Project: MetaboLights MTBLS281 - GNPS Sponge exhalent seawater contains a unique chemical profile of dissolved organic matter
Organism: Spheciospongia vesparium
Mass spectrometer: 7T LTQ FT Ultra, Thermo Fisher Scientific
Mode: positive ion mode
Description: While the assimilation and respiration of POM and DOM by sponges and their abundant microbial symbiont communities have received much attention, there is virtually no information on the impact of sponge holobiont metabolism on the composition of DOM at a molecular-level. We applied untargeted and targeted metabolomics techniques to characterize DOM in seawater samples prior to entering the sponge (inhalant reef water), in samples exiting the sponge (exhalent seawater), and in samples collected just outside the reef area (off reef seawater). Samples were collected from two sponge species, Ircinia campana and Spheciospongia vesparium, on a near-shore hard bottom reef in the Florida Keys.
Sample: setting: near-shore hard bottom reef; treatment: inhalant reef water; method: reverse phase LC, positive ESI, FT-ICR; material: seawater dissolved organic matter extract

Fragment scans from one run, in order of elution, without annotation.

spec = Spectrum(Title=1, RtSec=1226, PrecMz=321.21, peakList={
    257.213: 4,
    259.162: 4,
    261.097: 5,
    275.072: 10,
    285.114: 11,
    303.155: 100,
    304.094: 7
})

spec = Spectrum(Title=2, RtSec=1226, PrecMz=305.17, peakList={
    241.182: 7,
    243.110: 15,
    245.161: 8,
    259.185: 18,
    261.210: 10,
    269.076: 10,
    277.151: 8,
    286.190: 10,
    287.059: 100,
    288.053: 9
})

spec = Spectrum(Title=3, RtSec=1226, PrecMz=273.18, peakList={
    133.039: 8,
    212.917: 9,
    214.987: 9,
    217.042: 9,
    227.187: 17,
    228.886: 7,
    231.185: 10,
    245.108: 12,
    255.103: 100,
    256.088: 7
})

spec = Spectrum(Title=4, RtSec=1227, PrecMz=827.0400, peakList={
    596.988: 31,
    614.619: 31,
    698.960: 53,
    713.310: 37,
    744.589: 30,
    766.163: 33,
    791.165: 48,
    808.213: 100,
    808.953: 79,
    809.692: 34
})

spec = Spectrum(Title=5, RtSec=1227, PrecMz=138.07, peakList={
    68.949: 17,
    93.090: 6,
    93.909: 6,
    95.883: 100,
    110.037: 43,
    119.995: 30,
    121.084: 15
})

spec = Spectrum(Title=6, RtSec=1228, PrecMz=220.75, peakList={
    161.029: 32,
    174.053: 19,
    175.212: 23,
    177.118: 17,
    178.032: 23,
    178.962: 38,
    192.019: 21,
    193.088: 27,
    201.992: 86,
    203.054: 100
})

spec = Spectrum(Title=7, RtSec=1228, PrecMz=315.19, peakList={
    187.230: 4,
    227.096: 8,
    241.155: 12,
    255.035: 10,
    269.160: 17,
    271.120: 5,
    273.247: 6,
    279.218: 11,
    287.161: 10,
    297.072: 100
})

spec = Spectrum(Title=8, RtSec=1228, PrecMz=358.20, peakList={
    215.119: 8,
    232.131: 14,
    312.122: 100,
    313.209: 7,
    314.103: 6,
    330.170: 6,
    339.261: 13,
    340.087: 81,
    341.108: 11
})

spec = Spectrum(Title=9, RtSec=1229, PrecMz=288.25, peakList={
    87.949: 17,
    105.981: 100,
    227.153: 53,
    270.132: 28,
    271.081: 4
})

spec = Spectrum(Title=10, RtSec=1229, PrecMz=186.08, peakList={
    125.988: 26,
    126.892: 10,
    140.043: 9,
    142.023: 5,
    143.084: 4,
    144.044: 33,
    158.154: 4,
    168.037: 100,
    169.138: 7
})

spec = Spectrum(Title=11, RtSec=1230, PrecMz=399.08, peakList={
    211.053: 6,
    225.165: 12,
    253.148: 18,
    254.119: 13,
    271.186: 10,
    353.030: 15,
    353.981: 8,
    363.237: 14,
    380.159: 15,
    381.095: 100
})

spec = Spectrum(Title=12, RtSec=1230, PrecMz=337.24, peakList={
    273.084: 5,
    277.246: 8,
    291.134: 16,
    295.207: 4,
    301.017: 18,
    305.171: 5,
    309.156: 5,
    319.029: 100,
    320.174: 6
})

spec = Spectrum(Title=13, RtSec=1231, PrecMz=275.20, peakList={
    175.117: 7,
    215.205: 9,
    217.118: 9,
    219.077: 13,
    229.055: 38,
    233.172: 7,
    239.024: 18,
    247.126: 14,
    257.033: 100,
    258.265: 10
})

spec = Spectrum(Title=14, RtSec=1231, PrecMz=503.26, peakList={
    347.368: 7,
    375.317: 9,
    457.089: 11,
    458.164: 8,
    459.273: 20,
    467.381: 23,
    484.497: 8,
    485.164: 100,
    486.055: 10,
    493.987: 7
})

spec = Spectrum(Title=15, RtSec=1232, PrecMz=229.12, peakList={
    151.171: 7,
    158.969: 18,
    183.047: 15,
    186.973: 16,
    188.006: 7,
    193.011: 8,
    200.973: 39,
    211.082: 100,
    212.106: 8,
    214.006: 15
})

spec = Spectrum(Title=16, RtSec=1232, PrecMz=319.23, peakList={
    235.215: 6,
    245.073: 6,
    254.978: 6,
    259.062: 9,
    273.090: 23,
    283.112: 15,
    291.113: 4,
    301.086: 100
})

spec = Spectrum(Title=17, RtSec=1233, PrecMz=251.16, peakList={
    173.062: 5,
    180.986: 8,
    182.019: 100,
    191.040: 12,
    205.116: 10,
    209.031: 8,
    215.067: 7,
    223.056: 9,
    233.078: 66,
    234.113: 6
})

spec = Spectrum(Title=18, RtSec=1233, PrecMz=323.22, peakList={
    179.077: 4,
    259.124: 6,
    263.142: 9,
    268.075: 4,
    277.091: 9,
    287.102: 16,
    291.229: 5,
    295.031: 7,
    305.107: 100,
    306.227: 5
})

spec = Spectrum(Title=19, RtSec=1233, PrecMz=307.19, peakList={
    195.049: 9,
    219.224: 6,
    247.127: 8,
    261.129: 17,
    263.109: 8,
    271.039: 12,
    274.953: 6,
    278.950: 6,
    289.071: 100,
    290.117: 8
})

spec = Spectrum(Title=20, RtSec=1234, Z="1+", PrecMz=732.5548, peakList={
    456.801: 17,
    566.068: 12,
    600.272: 17,
    647.075: 11,
    651.245: 14,
    661.089: 28,
    696.305: 47,
    697.096: 12,
    714.187: 100,
    715.046: 29
})

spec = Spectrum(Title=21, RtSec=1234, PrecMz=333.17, peakList={
    287.097: 16,
    297.055: 16,
    301.291: 4,
    305.194: 5,
    315.159: 100,
    316.099: 4
})

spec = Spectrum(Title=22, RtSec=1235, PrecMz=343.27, peakList={
    240.213: 8,
    269.068: 5,
    283.160: 7,
    297.184: 12,
    298.155: 5,
    299.262: 5,
    307.280: 13,
    311.046: 5,
    325.146: 100
})

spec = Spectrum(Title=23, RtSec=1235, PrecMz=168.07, peakList={
    108.862: 17,
    121.892: 6,
    123.934: 26,
    125.033: 14,
    126.004: 100,
    127.028: 9,
    138.069: 37,
    140.061: 33,
    150.024: 51,
    151.161: 12
})

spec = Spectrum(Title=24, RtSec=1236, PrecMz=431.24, peakList={
    341.140: 5,
    359.115: 5,
    367.245: 9,
    371.189: 7,
    385.112: 15,
    387.240: 13,
    395.126: 24,
    412.295: 9,
    413.179: 100,
    414.089: 8
})

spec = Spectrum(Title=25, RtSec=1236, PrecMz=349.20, peakList={
    285.081: 6,
    289.202: 6,
    303.149: 17,
    313.196: 13,
    321.108: 5,
    331.092: 100
})

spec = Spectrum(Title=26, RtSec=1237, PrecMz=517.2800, peakList={
    389.297: 12,
    439.263: 4,
    453.451: 4,
    455.281: 6,
    457.089: 10,
    472.465: 8,
    473.282: 7,
    481.144: 23,
    499.130: 100,
    500.049: 6
})

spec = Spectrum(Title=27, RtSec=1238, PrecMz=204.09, peakList={
    125.897: 63,
    137.961: 17,
    143.988: 9,
    162.142: 10,
    167.920: 35,
    176.116: 8,
    185.933: 100,
    187.224: 5
})

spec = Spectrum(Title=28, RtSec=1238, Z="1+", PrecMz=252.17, peakList={
    164.100: 6,
    181.083: 9,
    181.984: 100,
    183.061: 66,
    192.140: 6,
    234.122: 26,
    235.036: 5
})

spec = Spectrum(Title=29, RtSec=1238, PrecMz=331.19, peakList={
    219.132: 6,
    267.108: 6,
    271.097: 6,
    285.254: 24,
    287.130: 6,
    295.234: 12,
    299.155: 6,
    303.135: 6,
    313.156: 100,
    314.073: 7
})

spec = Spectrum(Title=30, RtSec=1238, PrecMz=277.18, peakList={
    217.034: 5,
    221.187: 5,
    231.145: 18,
    233.120: 6,
    235.099: 11,
    241.051: 12,
    249.144: 7,
    259.007: 100,
    260.220: 8
})

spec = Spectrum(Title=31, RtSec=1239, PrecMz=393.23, peakList={
    295.235: 5,
    313.391: 5,
    319.270: 5,
    329.294: 5,
    339.207: 6,
    347.015: 24,
    349.009: 6,
    357.037: 21,
    360.819: 7,
    375.098: 100
})

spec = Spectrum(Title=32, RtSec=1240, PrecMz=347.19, peakList={
    273.061: 5,
    283.143: 8,
    287.186: 5,
    301.243: 12,
    303.287: 5,
    311.097: 20,
    315.224: 6,
    319.171: 12,
    329.115: 100,
    330.141: 8
})

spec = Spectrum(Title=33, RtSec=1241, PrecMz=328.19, peakList={
    169.093: 6,
    200.086: 100,
    215.013: 63,
    246.076: 74,
    282.117: 5,
    310.038: 58,
    311.118: 4
})

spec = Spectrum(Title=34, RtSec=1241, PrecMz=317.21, peakList={
    189.125: 8,
    243.130: 8,
    253.165: 8,
    257.051: 7,
    271.115: 13,
    273.093: 5,
    275.196: 7,
    281.105: 11,
    289.149: 6,
    299.142: 100
})

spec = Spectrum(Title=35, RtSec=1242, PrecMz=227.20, peakList={
    127.157: 12,
    167.059: 6,
    168.052: 6,
    171.078: 7,
    181.190: 8,
    185.009: 6,
    191.085: 100,
    199.032: 12,
    200.042: 6,
    208.991: 54
})

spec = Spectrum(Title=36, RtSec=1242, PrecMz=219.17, peakList={
    175.034: 5,
    200.975: 14,
    203.082: 100
})

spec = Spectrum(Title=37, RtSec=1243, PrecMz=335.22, peakList={
    271.066: 8,
    289.230: 16,
    291.113: 4,
    299.151: 17,
    307.235: 4,
    317.117: 100,
    318.015: 5
})

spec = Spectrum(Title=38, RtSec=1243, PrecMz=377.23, peakList={
    315.229: 6,
    317.149: 13,
    331.154: 17,
    332.190: 6,
    333.291: 5,
    341.194: 25,
    345.094: 9,
    358.191: 19,
    359.100: 100,
    360.039: 11
})

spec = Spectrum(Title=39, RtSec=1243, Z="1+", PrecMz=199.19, peakList={
    84.035: 17,
    96.924: 25,
    98.013: 18,
    107.957: 16,
    153.144: 21,
    157.065: 45,
    163.144: 22,
    171.079: 47,
    181.015: 100,
    181.973: 18
})

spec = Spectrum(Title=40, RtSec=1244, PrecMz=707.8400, peakList={
    361.126: 15,
    597.132: 18,
    604.222: 17,
    664.307: 29,
    669.384: 22,
    671.246: 39,
    672.084: 54,
    689.206: 100,
    689.757: 21,
    690.358: 22
})

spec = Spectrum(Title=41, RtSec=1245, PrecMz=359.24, peakList={
    299.250: 11,
    301.123: 7,
    313.203: 21,
    315.133: 9,
    323.190: 19,
    327.234: 5,
    331.090: 12,
    340.280: 11,
    341.211: 100,
    342.222: 9
})

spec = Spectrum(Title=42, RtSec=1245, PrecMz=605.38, peakList={
    505.331: 22,
    545.359: 100,
    546.314: 31,
    559.294: 20,
    561.327: 18,
    569.275: 21,
    586.472: 14,
    587.210: 78,
    588.129: 20,
    596.094: 17
})

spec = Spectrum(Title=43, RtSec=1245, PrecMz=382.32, peakList={
    175.163: 18,
    268.276: 7,
    336.235: 19,
    337.088: 17,
    339.418: 7,
    346.075: 8,
    347.283: 12,
    354.058: 7,
    364.047: 100,
    365.123: 37
})

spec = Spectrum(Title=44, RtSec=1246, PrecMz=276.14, peakList={
    214.101: 7,
    229.004: 7,
    230.003: 20,
    234.154: 9,
    240.029: 11,
    244.195: 6,
    248.114: 23,
    258.175: 100,
    259.016: 18,
    260.993: 6
})

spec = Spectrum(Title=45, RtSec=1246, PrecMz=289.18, peakList={
    189.059: 8,
    191.116: 100,
    215.169: 7,
    219.270: 8,
    228.977: 11,
    243.014: 13,
    245.112: 8,
    253.135: 8,
    261.123: 16,
    271.014: 95
})

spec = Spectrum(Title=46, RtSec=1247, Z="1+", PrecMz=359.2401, peakList={
    185.039: 8,
    195.174: 9,
    300.295: 8,
    301.277: 8,
    314.151: 18,
    315.238: 11,
    316.226: 11,
    332.062: 10,
    342.090: 100,
    343.233: 26
})

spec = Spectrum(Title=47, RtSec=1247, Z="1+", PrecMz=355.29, peakList={
    103.022: 48,
    103.999: 9,
    174.950: 54,
    175.969: 23,
    295.000: 10,
    309.086: 23,
    311.177: 13,
    319.292: 13,
    337.189: 100,
    338.199: 27
})

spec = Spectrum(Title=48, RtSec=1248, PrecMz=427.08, peakList={
    269.159: 19,
    287.132: 8,
    363.124: 12,
    370.913: 15,
    381.173: 19,
    382.118: 12,
    383.192: 16,
    391.189: 16,
    408.203: 37,
    409.145: 100
})

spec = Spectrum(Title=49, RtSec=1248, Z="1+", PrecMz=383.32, peakList={
    255.017: 10,
    277.120: 10,
    293.258: 9,
    323.152: 14,
    329.230: 10,
    337.071: 22,
    339.038: 14,
    347.192: 17,
    365.101: 100,
    366.165: 18
})

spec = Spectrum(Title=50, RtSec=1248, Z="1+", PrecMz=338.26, peakList={
    212.018: 8,
    278.003: 12,
    292.162: 12,
    293.075: 12,
    294.152: 9,
    302.158: 17,
    303.081: 6,
    320.007: 100,
    321.038: 32,
    324.089: 6
})

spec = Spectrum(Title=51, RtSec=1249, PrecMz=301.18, peakList={
    227.024: 7,
    241.154: 14,
    245.106: 6,
    255.047: 27,
    257.116: 6,
    259.145: 8,
    265.084: 10,
    273.212: 11,
    283.103: 100,
    283.704: 7
})

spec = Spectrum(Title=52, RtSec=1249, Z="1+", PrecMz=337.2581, peakList={
    102.920: 8,
    175.090: 13,
    273.160: 7,
    277.100: 6,
    283.100: 6,
    291.229: 17,
    301.184: 17,
    305.107: 4,
    319.023: 100,
    320.227: 7
})

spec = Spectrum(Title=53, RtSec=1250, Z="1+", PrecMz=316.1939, peakList={
    186.115: 10,
    215.024: 15,
    232.048: 100,
    270.031: 29,
    298.109: 47
})

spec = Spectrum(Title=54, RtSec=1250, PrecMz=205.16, peakList={
    94.961: 36,
    120.930: 11,
    134.927: 100,
    145.098: 15,
    147.106: 8,
    148.950: 9,
    162.208: 9,
    163.096: 23,
    177.115: 15,
    187.022: 61
})

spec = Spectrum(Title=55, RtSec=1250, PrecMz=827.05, peakList={
    510.355: 38,
    597.844: 61,
    626.859: 32,
    729.539: 43,
    767.501: 37,
    774.309: 35,
    790.217: 49,
    799.682: 39,
    808.145: 78,
    809.281: 100
})

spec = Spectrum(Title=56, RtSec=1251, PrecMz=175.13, peakList={
    74.945: 10,
    84.903: 10,
    87.990: 13,
    119.021: 71,
    128.961: 20,
    133.074: 67,
    133.935: 100,
    147.009: 85,
    156.964: 74,
    158.144: 33
})

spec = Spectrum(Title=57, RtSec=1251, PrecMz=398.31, peakList={
    335.058: 16,
    336.365: 11,
    336.890: 45,
    339.234: 9,
    353.027: 53,
    354.422: 14,
    362.187: 18,
    362.989: 12,
    380.184: 100,
    381.019: 29
})

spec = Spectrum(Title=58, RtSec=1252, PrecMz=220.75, peakList={
    161.109: 23,
    173.959: 18,
    175.070: 26,
    176.988: 22,
    178.002: 20,
    179.057: 17,
    193.071: 21,
    202.025: 66,
    203.060: 100,
    204.082: 44
})

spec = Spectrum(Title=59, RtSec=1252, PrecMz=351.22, peakList={
    291.142: 7,
    305.059: 25,
    307.176: 7,
    308.981: 5,
    315.125: 22,
    319.255: 4,
    323.209: 6,
    332.229: 5,
    333.135: 100,
    334.238: 7
})

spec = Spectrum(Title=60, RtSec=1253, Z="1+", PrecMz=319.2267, peakList={
    235.203: 4,
    273.019: 12,
    273.961: 4,
    283.168: 12,
    301.150: 100
})

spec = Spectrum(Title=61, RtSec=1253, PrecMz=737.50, peakList={
    573.279: 3,
    579.963: 3,
    591.290: 6,
    637.608: 3,
    679.466: 6,
    690.016: 3,
    701.315: 5,
    719.320: 11,
    720.190: 5,
    737.510: 100
})

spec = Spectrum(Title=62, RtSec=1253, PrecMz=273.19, peakList={
    213.069: 13,
    213.942: 8,
    215.081: 9,
    227.069: 20,
    229.159: 8,
    231.159: 16,
    237.090: 8,
    245.059: 27,
    255.038: 100,
    256.092: 10
})

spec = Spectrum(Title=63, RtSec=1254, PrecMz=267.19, peakList={
    184.981: 27,
    220.982: 9,
    223.124: 6,
    225.032: 7,
    230.996: 10,
    235.145: 5,
    239.162: 9,
    249.097: 100,
    250.112: 14
})

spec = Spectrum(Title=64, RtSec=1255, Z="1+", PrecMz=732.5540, peakList={
    329.995: 18,
    349.166: 33,
    357.231: 17,
    476.246: 26,
    527.022: 27,
    696.089: 22,
    696.973: 65,
    701.048: 19,
    714.237: 42,
    715.029: 100
})

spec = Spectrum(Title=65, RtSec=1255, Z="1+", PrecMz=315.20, peakList={
    241.164: 20,
    251.044: 10,
    255.173: 10,
    259.094: 9,
    269.302: 23,
    273.114: 10,
    279.038: 11,
    287.208: 26,
    297.070: 100,
    298.124: 7
})

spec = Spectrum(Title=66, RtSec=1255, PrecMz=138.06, peakList={
    68.965: 11,
    83.119: 6,
    95.025: 7,
    95.944: 100,
    110.050: 39,
    119.958: 47,
    121.086: 42
})

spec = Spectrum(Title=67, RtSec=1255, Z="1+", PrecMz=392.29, peakList={
    148.887: 27,
    280.053: 10,
    328.246: 10,
    332.361: 8,
    346.043: 10,
    347.198: 10,
    351.032: 8,
    356.225: 23,
    374.148: 100,
    375.099: 24
})

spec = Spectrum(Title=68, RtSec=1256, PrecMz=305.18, peakList={
    241.209: 7,
    245.072: 7,
    259.166: 17,
    261.292: 7,
    263.099: 6,
    269.016: 15,
    276.960: 10,
    286.231: 6,
    287.102: 100,
    287.971: 5
})

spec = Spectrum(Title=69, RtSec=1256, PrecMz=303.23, peakList={
    229.164: 9,
    239.185: 6,
    243.062: 14,
    247.037: 6,
    257.007: 18,
    259.220: 7,
    261.201: 6,
    267.202: 14,
    285.159: 100,
    286.180: 6
})

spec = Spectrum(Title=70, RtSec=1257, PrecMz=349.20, peakList={
    275.184: 5,
    285.222: 4,
    287.279: 5,
    289.216: 6,
    303.104: 13,
    304.271: 4,
    313.093: 20,
    331.146: 100
})

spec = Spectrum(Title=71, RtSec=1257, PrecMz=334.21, peakList={
    260.168: 8,
    270.190: 9,
    274.199: 8,
    287.971: 25,
    289.164: 13,
    290.133: 15,
    292.073: 13,
    298.130: 26,
    316.169: 100,
    317.058: 20
})

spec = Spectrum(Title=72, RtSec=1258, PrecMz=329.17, peakList={
    255.111: 7,
    265.169: 5,
    269.228: 10,
    283.102: 16,
    293.165: 13,
    297.172: 6,
    301.143: 10,
    308.924: 4,
    311.094: 100
})

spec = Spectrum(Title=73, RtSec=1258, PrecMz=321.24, peakList={
    257.228: 4,
    261.249: 7,
    275.068: 13,
    285.212: 13,
    303.162: 100
})

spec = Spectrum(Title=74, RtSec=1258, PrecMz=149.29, peakList={
    66.924: 5,
    92.969: 15,
    107.005: 40,
    108.037: 26,
    113.962: 5,
    119.036: 9,
    121.036: 100,
    122.129: 21,
    129.034: 7,
    131.127: 42
})

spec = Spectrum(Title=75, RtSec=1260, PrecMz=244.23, peakList={
    198.116: 6,
    201.940: 5,
    215.983: 6,
    226.071: 44,
    227.150: 100
})

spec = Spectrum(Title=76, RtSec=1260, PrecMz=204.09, peakList={
    125.999: 69,
    138.029: 11,
    144.047: 5,
    161.993: 6,
    167.936: 45,
    176.114: 4,
    186.049: 100,
    187.144: 5
})

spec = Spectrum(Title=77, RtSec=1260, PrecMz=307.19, peakList={
    191.197: 5,
    247.130: 6,
    261.037: 16,
    262.203: 4,
    263.146: 5,
    271.119: 13,
    279.180: 8,
    288.098: 7,
    289.095: 100,
    290.130: 6
})

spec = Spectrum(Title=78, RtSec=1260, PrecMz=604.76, peakList={
    505.339: 13,
    516.605: 11,
    540.665: 11,
    545.427: 31,
    559.308: 25,
    560.218: 21,
    561.361: 12,
    568.969: 30,
    586.217: 39,
    586.992: 100
})

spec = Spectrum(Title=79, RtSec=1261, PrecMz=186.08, peakList={
    125.943: 16,
    127.051: 7,
    130.035: 9,
    138.070: 8,
    140.026: 7,
    141.971: 8,
    144.020: 21,
    149.946: 5,
    158.056: 7,
    168.037: 100
})

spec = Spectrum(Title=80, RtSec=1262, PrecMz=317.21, peakList={
    233.064: 9,
    253.174: 5,
    255.199: 6,
    257.107: 7,
    261.140: 6,
    271.140: 28,
    281.190: 13,
    289.080: 10,
    299.183: 100,
    300.064: 9
})

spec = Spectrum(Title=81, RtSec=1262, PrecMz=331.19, peakList={
    202.966: 6,
    213.066: 5,
    257.007: 8,
    271.151: 5,
    285.249: 21,
    289.079: 7,
    295.199: 7,
    303.121: 7,
    313.128: 100,
    314.047: 6
})

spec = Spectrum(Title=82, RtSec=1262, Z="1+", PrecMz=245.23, peakList={
    185.072: 9,
    189.154: 9,
    199.020: 15,
    200.995: 12,
    203.002: 21,
    213.016: 6,
    217.070: 19,
    227.068: 93,
    228.094: 100,
    230.240: 9
})

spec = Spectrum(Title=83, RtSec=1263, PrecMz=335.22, peakList={
    271.070: 5,
    273.189: 5,
    275.197: 8,
    289.190: 17,
    299.028: 16,
    307.270: 7,
    317.128: 100,
    318.225: 8
})

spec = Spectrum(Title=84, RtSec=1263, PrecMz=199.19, peakList={
    82.956: 22,
    97.986: 21,
    107.073: 16,
    143.087: 38,
    157.080: 34,
    158.059: 19,
    171.190: 60,
    181.039: 100,
    181.944: 26,
    184.076: 19
})

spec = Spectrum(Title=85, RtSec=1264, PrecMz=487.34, peakList={
    359.347: 8,
    360.020: 5,
    415.004: 5,
    423.166: 7,
    441.220: 8,
    443.152: 8,
    451.248: 12,
    455.321: 5,
    469.131: 100,
    470.061: 16
})

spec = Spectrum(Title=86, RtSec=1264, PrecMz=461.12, peakList={
    333.201: 12,
    379.005: 8,
    397.174: 17,
    415.202: 34,
    417.156: 14,
    418.388: 7,
    424.270: 10,
    425.224: 27,
    442.236: 59,
    443.201: 100
})

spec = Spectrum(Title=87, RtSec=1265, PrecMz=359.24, peakList={
    297.142: 5,
    299.154: 9,
    313.012: 11,
    314.091: 7,
    315.208: 11,
    323.105: 11,
    327.084: 7,
    331.210: 9,
    341.124: 100,
    342.135: 13
})

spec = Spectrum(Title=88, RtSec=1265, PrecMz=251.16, peakList={
    163.019: 6,
    182.123: 6,
    191.117: 15,
    205.039: 12,
    207.176: 9,
    209.035: 7,
    215.121: 6,
    223.058: 7,
    233.038: 100,
    234.103: 9
})

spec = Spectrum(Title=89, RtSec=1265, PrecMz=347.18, peakList={
    269.210: 5,
    283.254: 9,
    287.146: 7,
    301.193: 13,
    302.953: 6,
    304.967: 5,
    311.088: 12,
    319.168: 5,
    329.172: 100,
    329.957: 6
})

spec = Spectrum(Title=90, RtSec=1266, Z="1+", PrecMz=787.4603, peakList={
    584.577: 13,
    671.384: 12,
    697.955: 15,
    705.071: 24,
    715.071: 12,
    723.529: 15,
    743.313: 21,
    768.875: 100,
    769.502: 65,
    777.492: 21
})

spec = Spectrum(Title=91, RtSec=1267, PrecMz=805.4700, peakList={
    389.201: 37,
    453.328: 33,
    555.664: 49,
    660.310: 34,
    677.695: 54,
    713.861: 44,
    733.728: 50,
    751.037: 74,
    769.454: 54,
    787.223: 100
})

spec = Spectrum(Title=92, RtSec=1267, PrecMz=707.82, peakList={
    313.195: 18,
    499.110: 13,
    579.385: 18,
    604.305: 10,
    646.663: 14,
    662.287: 14,
    663.312: 41,
    672.089: 11,
    689.329: 100,
    690.005: 35
})

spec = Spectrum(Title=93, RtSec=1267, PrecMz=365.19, peakList={
    301.162: 6,
    305.160: 7,
    306.123: 4,
    319.185: 11,
    321.122: 5,
    329.128: 20,
    337.091: 4,
    346.267: 16,
    347.173: 100,
    348.221: 7
})

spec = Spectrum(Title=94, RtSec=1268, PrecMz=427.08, peakList={
    287.006: 6,
    299.205: 8,
    363.089: 11,
    367.134: 9,
    380.224: 7,
    381.131: 18,
    391.224: 15,
    395.226: 7,
    408.225: 45,
    409.008: 100
})

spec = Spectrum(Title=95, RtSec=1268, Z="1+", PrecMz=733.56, peakList={
    407.434: 39,
    445.335: 45,
    471.240: 52,
    527.082: 32,
    605.344: 27,
    634.296: 30,
    635.012: 28,
    641.303: 29,
    687.512: 50,
    715.226: 100
})

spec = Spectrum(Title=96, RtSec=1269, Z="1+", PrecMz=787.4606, peakList={
    412.864: 26,
    633.968: 23,
    642.085: 32,
    654.678: 23,
    716.713: 25,
    719.228: 25,
    750.097: 22,
    753.018: 46,
    769.882: 56,
    770.551: 100
})

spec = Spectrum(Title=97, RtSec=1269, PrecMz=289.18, peakList={
    189.014: 4,
    203.034: 9,
    225.062: 5,
    227.028: 8,
    229.144: 12,
    243.151: 22,
    244.095: 5,
    261.063: 10,
    271.104: 100,
    272.029: 8
})

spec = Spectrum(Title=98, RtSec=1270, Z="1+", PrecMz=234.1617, peakList={
    80.890: 7,
    107.001: 8,
    111.066: 6,
    123.031: 5,
    135.044: 8,
    163.063: 100,
    181.125: 63,
    192.064: 6,
    198.137: 88,
    215.973: 22
})

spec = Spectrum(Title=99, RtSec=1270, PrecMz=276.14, peakList={
    214.050: 6,
    218.167: 6,
    220.236: 8,
    230.124: 16,
    232.058: 9,
    234.070: 18,
    244.176: 6,
    248.190: 20,
    258.079: 100,
    259.156: 21
})

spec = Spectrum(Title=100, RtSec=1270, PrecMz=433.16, peakList={
    229.163: 6,
    269.070: 12,
    287.254: 12,
    373.193: 8,
    386.250: 10,
    387.081: 15,
    397.100: 34,
    401.134: 7,
    414.278: 29,
    415.148: 100
})
